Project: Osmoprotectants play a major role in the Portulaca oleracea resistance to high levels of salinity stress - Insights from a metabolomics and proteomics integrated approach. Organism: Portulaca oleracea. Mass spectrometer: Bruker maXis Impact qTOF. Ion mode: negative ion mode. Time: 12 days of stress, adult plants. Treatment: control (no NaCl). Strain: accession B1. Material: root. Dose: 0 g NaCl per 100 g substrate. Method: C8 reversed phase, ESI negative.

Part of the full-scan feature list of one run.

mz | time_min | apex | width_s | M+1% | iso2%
1034.0 | 0.09 | 1.3e6 | 3 | 16 | 1
1334.0 | 0.09 | 1.0e6 | 3 | - | -
603.0 | 0.09 | 4.0e5 | 2 | - | -
1633.9 | 0.09 | 3.5e5 | 3 | 22 | 3
1336.0 | 0.09 | 2.9e4 | 2 | - | -
1305.9 | 0.09 | 1.7e4 | 2 | 15 | -
1555.9 | 0.09 | 7.2e3 | 2 | - | -
1056.0 | 0.09 | 3.4e3 | 2 | - | -
302.0 | 0.09 | 2.5e5 | 2 | 3 | -
520.9 | 0.10 | 1.3e4 | 3 | - | -
384.9 | 0.10 | 9.6e3 | 3 | - | -
656.9 | 0.10 | 3.7e3 | 3 | - | -
792.9 | 0.10 | 2.7e3 | 3 | - | -
616.0 | 0.11 | 1.2e6 | 3 | 10 | -
1566.0 | 0.11 | 1.7e5 | 2 | 23 | 2
556.0 | 0.11 | 3.2e4 | 2 | - | -
316.0 | 0.12 | 1.0e5 | 2 | 5 | -
967.0 | 0.12 | 6.3e4 | 2 | 10 | -
666.0 | 0.12 | 3.4e4 | 2 | 8 | -
734.0 | 0.12 | 3.1e4 | 4 | 8 | -
586.0 | 0.12 | 3.4e3 | 4 | - | -
310.9 | 0.38 | 9.5e2 | 4 | - | -
315.1 | 0.94 | 4.0e3 | 3 | - | -
455.1 | 0.94 | 1.7e3 | 3 | - | -
387.1 | 0.94 | 1.6e3 | 2 | - | -
383.1 | 0.94 | 7.6e2 | 2 | - | -
341.1 | 0.95 | 3.9e3 | 4 | - | -
313.1 | 0.96 | 2.4e3 | 3 | - | -
966.0 | 1.04 | 1.4e3 | 20 | - | -
311.1 | 1.13 | 1.1e3 | 4 | - | -
325.2 | 1.16 | 1.1e3 | 2 | - | -
310.9 | 1.42 | 8.4e2 | 4 | - | -
966.0 | 1.42 | 7.5e2 | 3 | - | -
966.0 | 1.66 | 1.0e3 | 2 | - | -
687.4 | 2.67 | 9.3e2 | 3 | - | -
619.4 | 2.72 | 2.7e3 | 6 | - | -
607.4 | 2.72 | 1.7e3 | 7 | - | -
671.5 | 2.77 | 1.8e3 | 8 | - | -
621.4 | 2.92 | 4.3e3 | 8 | 45 | -
689.4 | 2.96 | 1.7e3 | 8 | - | -
487.4 | 4.19 | 6.9e3 | 10 | 33 | -
601.4 | 4.19 | 1.5e3 | 9 | - | -
806.6 | 5.03 | 2.0e3 | 10 | - | -
888.7 | 5.05 | 1.0e3 | 7 | - | -
471.4 | 5.30 | 5.9e3 | 11 | 28 | -
515.4 | 5.30 | 3.8e3 | 12 | 38 | -
657.4 | 6.66 | 1.5e3 | 12 | - | -
543.4 | 6.68 | 5.5e3 | 12 | 35 | -
499.4 | 6.71 | 2.1e3 | 12 | - | -
685.5 | 8.26 | 2.2e3 | 14 | - | -
571.5 | 8.28 | 6.9e3 | 14 | 39 | -
527.4 | 8.38 | 1.1e3 | 10 | - | -
713.5 | 10.06 | 2.3e3 | 16 | - | -
599.5 | 10.08 | 7.0e3 | 15 | 39 | -
714.5 | 10.08 | 1.0e3 | 9 | - | -
384.9 | 13.47 | 8.1e2 | 5 | - | -
384.9 | 13.63 | 9.6e2 | 3 | - | -
384.9 | 14.54 | 7.8e2 | 5 | - | -
384.9 | 14.84 | 8.3e2 | 2 | - | -
384.9 | 15.85 | 8.0e2 | 5 | - | -
384.9 | 16.07 | 8.6e2 | 5 | - | -
384.9 | 16.25 | 9.2e2 | 2 | - | -
384.9 | 17.82 | 9.2e2 | 4 | - | -
384.9 | 18.11 | 1.1e3 | 3 | - | -
384.9 | 18.21 | 9.6e2 | 5 | - | -
310.9 | 19.55 | 9.4e2 | 5 | - | -
